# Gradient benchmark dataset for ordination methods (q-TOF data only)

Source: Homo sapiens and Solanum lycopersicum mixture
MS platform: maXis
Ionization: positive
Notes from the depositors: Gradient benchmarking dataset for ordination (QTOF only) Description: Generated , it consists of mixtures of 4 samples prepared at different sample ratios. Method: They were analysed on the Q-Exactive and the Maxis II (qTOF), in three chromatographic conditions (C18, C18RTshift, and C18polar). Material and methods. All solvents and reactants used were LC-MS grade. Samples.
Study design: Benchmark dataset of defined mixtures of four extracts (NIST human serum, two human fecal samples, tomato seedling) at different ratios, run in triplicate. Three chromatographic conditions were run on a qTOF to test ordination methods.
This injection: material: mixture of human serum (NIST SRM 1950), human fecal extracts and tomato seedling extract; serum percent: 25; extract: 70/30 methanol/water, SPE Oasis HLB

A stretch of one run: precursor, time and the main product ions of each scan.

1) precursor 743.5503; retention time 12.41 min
	262.254=999
	414.215=202
	516.482=200
	355.205=171
	590.412=142
	628.455=118
	608.413=105
	740.550=102
	534.486=97
	263.263=96
	740.441=83
	245.225=81
	416.212=79
	357.198=77
	149.137=76
	428.212=72
	233.226=68
	426.227=64

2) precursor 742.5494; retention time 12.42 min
	262.250=999
	739.543=406
	280.261=273
	740.546=228
	414.216=222
	534.481=205
	738.535=189
	516.483=161
	415.225=138
	416.203=132
	355.203=127
	517.477=122
	263.254=112
	354.190=110
	608.412=105
	628.464=105
	218.037=96
	387.186=96

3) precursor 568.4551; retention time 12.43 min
	145.100=999
	171.116=863
	133.100=832
	209.134=804
	187.147=699
	197.133=632
	183.117=596
	185.131=596
	211.149=592
	119.084=560
	159.118=548
	157.101=534
	105.069=492
	173.132=474
	169.100=432
	143.085=426
	121.098=407
	175.151=407

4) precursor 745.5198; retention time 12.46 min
	262.253=999
	491.258=996
	495.283=341
	516.482=332
	121.101=320
	263.257=294
	492.264=294
	617.448=292
	415.217=289
	517.482=267
	550.509=259
	551.516=248
	250.243=230
	414.214=216
	324.318=188
	518.479=170
	618.463=166
	534.487=159

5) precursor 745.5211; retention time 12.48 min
	491.259=999
	495.293=551
	492.267=327
	496.294=117
	311.260=113
	550.519=88
	493.270=68
	127.037=65
	307.229=59
	243.081=54
	551.520=40
	491.190=36
	262.251=36
	324.322=36
	233.192=35
	497.299=33
	306.310=32
	184.073=32

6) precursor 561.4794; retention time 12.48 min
	559.397=999
	247.130=429
	311.260=425
	233.190=311
	307.231=309
	135.117=284
	543.445=280
	121.099=189
	303.156=177
	149.132=175
	95.084=169
	109.101=150
	147.118=148
	133.101=134
	205.195=115
	215.180=112
	312.263=104
	219.213=101

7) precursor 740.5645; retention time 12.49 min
	737.536=999
	311.259=673
	627.461=397
	307.233=362
	738.540=331
	215.179=168
	629.476=133
	628.459=114
	312.264=111
	736.538=111
	173.129=110
	550.519=99
	308.239=99
	237.223=93
	135.114=91
	233.190=80
	195.004=73
	543.439=67

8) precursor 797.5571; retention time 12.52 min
	795.495=999
	184.072=197
	519.293=193
	335.256=154
	517.278=150
	669.444=150
	265.039=104
	342.278=101
	736.534=101
	364.348=97

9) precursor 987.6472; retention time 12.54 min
	681.345=999
	709.377=547
	709.332=206
	190.892=182
	710.377=169
	682.352=165

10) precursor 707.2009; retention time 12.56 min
	595.471=999
	355.073=658
	357.070=513
	356.066=467
	225.063=453
	134.982=419
	225.037=416
	359.029=406
	299.062=360
	596.485=356
	184.074=345
	360.035=345
	286.012=326
	534.523=277
	287.011=273
	301.059=268
	223.065=264
	169.027=246

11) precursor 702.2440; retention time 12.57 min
	355.069=999
	184.073=757
	299.062=706
	223.064=641
	359.030=623
	285.011=359
	356.072=342
	357.066=276
	360.028=261
	429.090=233
	371.101=224
	225.042=198
	300.063=169
	286.012=153
	297.081=133
	373.077=121
	167.055=111
	281.050=106

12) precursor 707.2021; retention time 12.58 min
	357.067=999
	356.071=739
	301.062=705
	361.027=697
	299.064=689
	300.066=573
	355.070=572
	223.063=548
	360.028=491
	358.068=447
	359.029=444
	225.059=427
	285.010=410
	226.044=395
	224.066=354
	431.086=307
	302.062=301
	227.045=288

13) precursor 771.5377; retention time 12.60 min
	493.277=999
	519.291=627
	494.280=305
	277.183=151
	313.272=146
	309.241=119
	520.293=112
	613.441=87
	184.070=65
	769.483=64
	203.047=63
	521.304=56
	495.282=49
	179.143=47
	314.277=46
	614.452=43
	137.060=40
	101.024=40

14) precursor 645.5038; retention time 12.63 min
	137.059=999
	333.207=986
	277.181=700
	389.235=659
	295.192=325
	161.099=318
	559.401=314
	125.066=219
	334.216=219
	184.884=192
	109.100=183
	231.171=181
	249.183=176
	313.278=176
	335.264=174
	169.086=168
	149.100=164
	337.278=162

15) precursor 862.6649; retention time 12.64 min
	264.268=999
	520.505=340
	265.272=200
	282.280=193
	502.502=131
	252.270=113
	521.518=97
	845.606=68
	490.492=67
	503.495=63
	522.504=54
	844.607=50
	283.286=38
	491.501=37
	682.566=36

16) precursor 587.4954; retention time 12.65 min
	309.243=999
	335.258=970
	261.221=920
	569.454=836
	135.116=744
	149.132=664
	147.117=601
	109.101=574
	121.100=528
	107.085=511
	495.420=501
	95.084=461
	133.102=436
	161.133=435
	159.118=420
	570.462=419
	123.117=387
	175.148=384

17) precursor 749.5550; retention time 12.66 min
	309.242=999
	335.258=632
	587.469=241
	261.222=229
	147.118=162
	217.195=148
	310.241=147
	235.208=146
	159.116=135
	336.262=132
	149.134=122
	119.083=100
	307.226=98
	161.131=97
	145.102=95
	569.457=91
	121.102=89
	133.100=88

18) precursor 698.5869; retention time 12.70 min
	262.252=999
	184.074=329
	263.256=242
	280.264=180
	518.498=101
	250.253=86
	519.495=66
	251.257=57
	262.215=51
	500.486=49
	281.263=40
	135.113=32
	109.105=31
	191.175=30

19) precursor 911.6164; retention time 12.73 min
	771.505=999
	659.370=738
	655.327=618
	772.491=374
	305.980=367
	306.982=349
	749.501=302
	177.109=298
	656.336=291

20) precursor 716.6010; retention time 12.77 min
	536.504=999
	537.505=445
	282.279=250
	264.270=249
	272.260=247
	554.516=178
	262.255=173
	518.499=85
	121.101=81
	247.243=79
	283.279=74
	237.225=69
	254.252=69
	169.026=61
	507.405=59
	300.290=56
	245.224=55
	603.465=52

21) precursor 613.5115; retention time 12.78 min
	335.258=999
	337.267=683
	145.100=680
	159.117=660
	595.473=608
	173.134=603
	187.148=555
	135.116=532
	259.203=521
	261.225=515
	215.180=508
	163.148=492
	147.116=460
	119.087=456
	539.448=444
	149.132=441
	161.131=437
	596.477=425

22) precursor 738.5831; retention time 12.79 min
	627.458=999
	628.461=556
	342.278=448
	629.478=387
	736.525=372
	429.241=328
	623.426=328
	624.417=311
	625.449=308
	275.199=287
	293.206=287
	177.109=245
	133.102=240
	484.321=235
	609.446=230
	188.118=223
	134.984=215
	611.458=213

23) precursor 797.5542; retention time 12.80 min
	519.293=999
	520.297=300
	335.259=95
	521.300=49
	497.313=42

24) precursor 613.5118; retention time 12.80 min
	335.258=999
	261.221=712
	147.116=519
	595.470=497
	337.274=437
	259.207=433
	173.132=383
	133.101=334
	521.432=333
	135.117=329
	149.133=325
	109.101=324
	121.101=312
	161.133=308
	159.116=297
	187.148=295
	333.243=284
	145.101=259

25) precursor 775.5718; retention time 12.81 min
	335.259=999
	336.262=279
	261.222=204
	613.481=169
	259.207=138
	337.271=107
	133.100=89
	614.479=87
	159.117=81
	173.130=80
	121.102=79
	369.238=78
	135.116=71
	161.134=69
	387.250=69
	145.102=67
	185.133=67
	149.131=66

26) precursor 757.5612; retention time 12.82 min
	335.257=999
	261.220=948
	184.071=465
	135.117=417
	369.243=343
	149.132=324
	95.085=323
	161.134=312
	301.218=303
	277.180=297
	133.101=278
	185.137=269
	259.204=254
	303.229=230
	336.257=230
	109.099=218
	173.133=215
	105.069=209

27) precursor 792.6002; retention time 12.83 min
	335.259=999
	261.220=258
	336.259=220
	519.293=148
	337.270=112
	595.470=83
	613.488=77
	109.101=67
	135.117=61
	173.132=58
	121.101=58
	259.206=54
	93.070=54
	149.133=48
	163.149=44
	243.212=37
	145.101=37
	187.144=36

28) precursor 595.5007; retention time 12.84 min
	310.310=999
	327.336=278
	311.314=219
	309.331=218
	312.326=111
	328.340=75
	539.450=63
	283.263=53
	159.117=50
	133.098=48
	121.100=43
	163.153=41
	593.605=40
	299.307=40
	225.049=39
	340.363=38
	123.080=38
	355.365=37

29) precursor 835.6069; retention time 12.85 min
	335.260=999
	261.222=391
	336.263=289
	333.244=110
	109.100=104
	147.116=94
	259.205=74
	149.134=65
	337.264=65
	613.490=62
	173.127=60
	161.130=58
	163.149=57
	159.117=57
	317.247=51
	596.477=49
	123.114=49
	135.114=49

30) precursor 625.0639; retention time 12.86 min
	622.029=999
	623.032=335
	540.008=155
	477.990=66
	558.018=55
	541.010=43
	475.996=36
	393.972=34
	455.988=33

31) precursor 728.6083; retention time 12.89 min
	276.269=999
	277.275=406
	530.494=175
	622.036=169
	262.253=168
	294.286=147
	264.270=128
	184.076=112
	263.259=109
	121.104=95
	250.259=79
	195.000=78
	505.390=78
	276.228=77
	247.248=70
	135.115=64
	259.240=64
	233.226=64

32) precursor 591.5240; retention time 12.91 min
	313.275=999
	310.310=999
	335.261=476
	261.220=395
	327.343=390
	311.319=214
	243.213=155
	109.100=154
	187.150=132
	314.274=130
	131.083=118
	336.256=110
	313.226=108
	161.135=102
	163.153=101
	282.280=97
	240.242=95
	105.071=92

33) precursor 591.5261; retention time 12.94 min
	313.273=999
	335.258=555
	261.222=553
	314.279=182
	243.211=137
	149.133=119
	135.116=115
	95.085=114
	310.313=111
	262.224=103
	336.263=93
	109.100=87
	573.488=86
	173.132=69
	107.085=67
	163.148=66
	133.101=60
	239.236=58

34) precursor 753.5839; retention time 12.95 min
	313.274=999
	335.258=486
	261.222=228
	314.279=191
	573.493=108
	239.237=88
	336.261=84
	262.225=75
	173.132=57
	317.247=57
	243.211=53
	149.129=50
	145.102=49
	257.246=48
	123.113=42
	121.101=42
	279.230=40
	107.087=37

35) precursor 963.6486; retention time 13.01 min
	683.362=999
	313.272=606
	684.368=522
	335.268=280
	261.220=269
	801.557=262
	337.260=244
	336.251=233

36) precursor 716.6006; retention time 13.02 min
	264.269=999
	252.270=270
	265.273=235
	282.280=157
	518.492=146
	506.493=87
	536.506=71
	519.492=69
	253.270=66
	272.260=46
	520.509=35

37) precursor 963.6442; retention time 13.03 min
	683.356=999
	685.366=303
	684.363=278
	738.565=261
	801.552=182
	337.272=126
	348.105=118
	739.551=100
	961.603=93
	797.522=89

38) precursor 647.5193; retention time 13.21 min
	391.249=999
	335.225=794
	313.268=329
	645.461=245
	161.135=236
	333.211=215
	392.248=212
	337.234=191
	175.116=187
	100.113=182
	391.174=182

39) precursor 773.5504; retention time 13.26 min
	495.294=999
	521.309=524
	519.293=476
	496.288=452
	277.180=448
	613.435=365
	335.265=310
	493.264=220
	231.176=177
	249.175=170
	311.252=166
	313.268=159
	278.177=155
	336.260=133
	127.040=132
	495.214=131
	284.819=129
	137.060=128

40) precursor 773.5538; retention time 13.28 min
	495.292=999
	519.293=634
	496.296=357
	520.299=224
	493.281=158
	311.257=145
	521.307=142
	277.176=120
	613.434=99
	335.255=91
	203.052=90
	237.225=67
	614.460=62
	135.115=61
	497.315=59
	473.306=58
	261.223=53
	313.267=51

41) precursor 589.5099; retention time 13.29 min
	311.259=999
	261.223=762
	335.260=589
	571.472=497
	149.132=385
	572.471=348
	95.083=330
	121.101=291
	109.101=282
	336.260=266
	173.131=258
	243.212=254
	515.448=248
	237.221=244
	107.084=242
	497.435=221
	133.100=211
	135.116=209

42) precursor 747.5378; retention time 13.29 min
	491.261=999
	497.305=344
	492.264=221
	335.259=84
	307.227=80
	498.311=71
	311.262=61
	313.274=60
	469.281=54
	243.083=54
	121.099=48
	499.319=40
	709.383=39
	493.271=39
	127.039=36
	239.248=36
	135.115=35
	109.101=33

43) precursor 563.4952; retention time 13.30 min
	313.274=999
	215.178=598
	307.227=588
	233.193=412
	314.279=245
	149.130=199
	135.115=180
	145.100=136
	308.234=136
	121.099=134
	159.117=134
	173.134=127
	147.117=100
	205.194=98
	107.085=97
	257.248=88
	234.191=81
	189.166=81

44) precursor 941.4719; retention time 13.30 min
	773.516=999
	774.522=512
	775.521=193
	747.492=45
	309.245=39
	495.289=36
	773.412=34
	773.327=32
	233.171=32
	939.578=31

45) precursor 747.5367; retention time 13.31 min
	491.261=999
	497.307=439
	492.269=224
	498.311=149
	307.227=82
	493.266=50
	313.276=48
	469.278=32
	239.240=31
	203.055=30

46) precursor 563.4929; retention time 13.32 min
	313.274=999
	215.178=621
	233.191=527
	307.225=516
	135.117=253
	314.276=234
	149.131=192
	308.228=138
	121.099=124
	205.195=121
	216.183=111
	234.194=107
	145.100=103
	109.100=102
	93.070=101
	133.100=94
	239.237=93
	147.116=93

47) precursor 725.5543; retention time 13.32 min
	313.274=999
	233.188=391
	307.229=380
	215.179=286
	314.277=210
	308.231=186
	545.456=147
	173.132=118
	315.286=104
	239.236=104
	257.246=102
	161.135=96
	159.117=96
	135.122=93
	147.116=90
	451.274=76
	216.181=72
	129.066=66

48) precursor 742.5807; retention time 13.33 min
	313.274=999
	307.226=787
	314.278=211
	545.450=164
	308.229=161
	233.190=161
	215.177=157
	491.264=91
	149.130=88
	123.115=87
	239.240=78
	135.110=73
	159.118=59
	289.225=56
	163.152=55
	173.128=55
	234.185=54
	131.085=52

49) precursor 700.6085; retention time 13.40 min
	264.268=999
	265.272=352
	184.076=133
	282.282=114
	573.486=112
	252.264=86
	697.503=76
	502.504=67
	683.546=65
	520.500=55
	359.034=52
	96.081=52
	119.085=52
	275.169=52
	682.566=51
	574.491=51
	283.272=47

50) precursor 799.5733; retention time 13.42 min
	521.308=999
	519.297=901
	520.298=330
	522.312=254
	85.027=117
	337.272=117
	243.085=95
	335.266=80
	217.116=69
	336.252=66
	101.027=61
	301.204=60
	797.507=60
	797.553=57
	101.057=56

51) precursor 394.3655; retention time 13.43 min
	134.096=999
	322.248=573
	93.059=211
	294.082=165
	155.031=163

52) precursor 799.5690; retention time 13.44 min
	521.308=999
	519.294=867
	522.312=300
	520.298=290
	337.273=96
	335.257=76
	185.042=41
	336.264=39
	523.321=39
	127.041=32
	497.310=32

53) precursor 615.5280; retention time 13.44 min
	337.274=999
	335.260=802
	261.223=704
	597.493=673
	109.101=483
	135.117=424
	149.131=389
	121.102=387
	523.448=339
	598.491=306
	161.133=285
	95.084=283
	338.273=277
	119.084=268
	259.205=259
	175.146=254
	159.116=239
	243.214=236

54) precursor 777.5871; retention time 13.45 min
	337.274=999
	335.259=522
	615.494=318
	261.220=239
	338.275=205
	336.263=124
	147.117=107
	175.149=105
	109.100=93
	149.130=92
	263.235=92
	616.501=88
	597.487=87
	598.492=81
	145.101=81
	161.132=81
	369.245=79
	135.119=78

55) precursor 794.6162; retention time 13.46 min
	335.259=999
	337.274=771
	336.263=200
	261.221=183
	597.486=153
	338.276=143
	519.298=118
	521.307=117
	109.100=95
	163.149=91
	615.503=77
	598.490=71
	317.246=67
	262.228=66
	161.131=56
	243.209=53
	147.115=48
	681.474=48

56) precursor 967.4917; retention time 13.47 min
	799.532=999
	800.541=552
	519.294=109
	801.535=108
	521.296=42

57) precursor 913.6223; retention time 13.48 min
	657.341=999
	751.543=815
	799.527=619
	658.360=613
	263.201=496

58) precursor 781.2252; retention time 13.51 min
	357.070=999
	356.071=929
	355.070=838
	223.066=670
	359.030=609
	299.064=536
	167.053=496
	225.045=496
	361.024=465
	301.061=440
	360.023=425
	224.065=411
	358.069=377
	300.060=367
	373.097=337
	184.071=322
	287.009=304
	372.101=283

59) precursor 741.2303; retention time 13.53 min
	299.062=999
	359.029=545
	167.055=422
	239.094=346
	300.064=310
	225.042=242
	415.038=187
	360.029=165
	149.045=163
	344.978=162
	301.060=146
	355.071=135
	285.012=117
	281.051=107
	416.038=92
	361.030=89
	240.096=72
	341.014=66

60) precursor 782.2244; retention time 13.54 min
	356.070=999
	357.067=985
	358.068=780
	355.069=649
	299.064=645
	301.061=605
	361.029=577
	300.062=555
	359.030=536
	285.009=450
	167.058=424
	225.057=421
	223.067=413
	359.069=404
	373.099=369
	287.008=359
	360.027=343
	431.090=312

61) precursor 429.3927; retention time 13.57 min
	165.091=999
	205.122=273
	191.106=259
	177.091=205
	149.095=154
	163.111=144
	219.138=118
	175.111=103
	166.094=94
	137.095=75
	187.112=59
	177.126=56
	233.154=54
	192.110=52
	215.144=52
	201.128=47
	135.081=47
	206.126=44

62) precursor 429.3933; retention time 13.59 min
	165.091=999
	177.091=251
	191.107=230
	205.123=215
	163.113=159
	149.096=158
	166.095=109
	219.139=102
	175.111=81
	137.096=66
	233.154=62
	187.112=48
	135.079=44
	201.128=44
	189.129=41
	173.097=38
	192.109=38
	159.118=35

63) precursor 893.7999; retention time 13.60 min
	429.373=999
	165.090=313
	430.377=276
	163.113=52
	205.123=33

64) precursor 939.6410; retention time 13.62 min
	659.358=999
	683.366=407
	660.368=307

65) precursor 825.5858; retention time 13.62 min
	519.292=999
	547.321=637
	520.298=327
	548.328=228
	234.185=144

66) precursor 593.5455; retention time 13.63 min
	313.274=999
	337.275=493
	314.275=204
	263.240=176
	338.279=152
	310.308=124
	239.236=117
	576.515=112
	257.250=111
	95.085=111
	575.499=103
	123.115=79
	109.097=69
	245.227=66
	107.083=55
	161.132=54
	119.086=40
	151.151=40

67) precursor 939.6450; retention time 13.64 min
	659.362=999
	683.358=787
	684.367=547
	660.362=332
	778.548=279
	521.311=157
	338.273=152
	685.370=140
	497.310=137
	313.270=131
	777.545=128
	347.101=126
	365.108=125
	314.275=123
	779.548=99
	337.268=96

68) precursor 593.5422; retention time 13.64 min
	313.274=999
	337.274=635
	314.277=252
	575.503=180
	263.237=145
	338.276=139
	245.225=105
	239.238=88
	109.101=85
	95.086=70
	257.248=66
	137.134=62
	576.496=60
	123.117=58
	135.118=52
	133.100=46
	189.166=44
	264.245=42

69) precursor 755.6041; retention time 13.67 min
	313.275=999
	337.274=719
	314.278=269
	575.505=256
	338.277=141
	576.510=127
	263.238=97
	239.235=93
	95.085=92
	245.230=79
	145.100=48
	371.254=47
	109.099=47
	319.271=47
	163.149=46
	193.083=39
	147.114=37
	221.228=35

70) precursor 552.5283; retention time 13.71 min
	262.254=999
	263.255=280
	250.253=218
	280.261=211
	245.226=58
	550.642=42
	281.263=39
	251.254=37
	119.081=35

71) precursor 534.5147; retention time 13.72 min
	262.253=999
	263.259=234
	250.252=223
	282.282=155
	280.266=118
	121.100=75
	281.268=74
	272.255=64
	282.244=62
	532.351=61
	531.382=53
	354.814=52
	119.087=48
	163.152=48
	251.261=47
	399.356=45
	122.103=43

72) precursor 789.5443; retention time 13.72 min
	787.525=999
	533.272=553
	511.289=489
	184.072=265
	509.309=197
	335.256=161
	614.486=132

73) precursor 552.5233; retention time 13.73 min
	262.254=999
	263.258=208
	280.265=170
	250.254=162
	251.260=55
	245.229=31

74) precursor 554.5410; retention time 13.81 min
	262.253=999
	280.266=248
	263.258=193
	250.254=131
	251.257=84
	95.087=78
	536.506=72
	298.273=62
	119.085=59
	256.265=45
	281.265=44
	316.285=43
	245.222=41
	109.101=41
	518.496=38
	107.085=36
	272.258=34
	233.225=33
